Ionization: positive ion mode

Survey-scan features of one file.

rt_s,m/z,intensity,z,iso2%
808,187.991,3.0e0,-,-
809,124.969,6.1e0,-,-
809,167.996,5.1e0,-,-
809,103.958,3.0e0,-,-
809,112.522,3.2e1,-,-
810,465.263,2.2e1,-,-
810,422.384,3.0e0,-,-
811,158.968,3.2e1,-,-
811,101.011,1.3e1,-,-
811,114.016,1.1e1,-,-
811,113.517,6.1e0,-,-
811,994.242,2.0e0,-,-
811,147.970,2.0e0,-,-
812,160.984,6.1e0,-,-
812,102.091,4.1e0,-,-
812,464.461,2.0e0,-,-
812,130.966,7.1e0,-,-
812,103.952,3.0e0,-,-
812,119.963,3.0e0,-,-
813,101.510,1.4e1,-,-
813,165.995,1.8e1,-,-
813,747.596,5.1e0,-,-
814,447.254,2.3e1,-,-
814,623.679,3.0e0,-,-
814,240.886,3.0e0,-,-
814,113.019,2.9e1,-,-
814,439.400,4.1e0,-,-
814,686.150,3.0e0,-,-
815,186.979,2.9e1,-,-
815,158.964,2.7e1,-,-
815,144.984,1.1e1,-,-
815,156.997,1.0e1,-,-
815,684.174,2.0e0,-,-
815,112.517,3.0e1,-,-
816,111.738,3.0e0,-,-
816,115.968,3.3e1,-,-
816,110.018,2.7e1,-,-
816,145.956,1.9e1,-,-
816,245.886,1.8e1,-,-
816,246.891,8.2e0,-,-
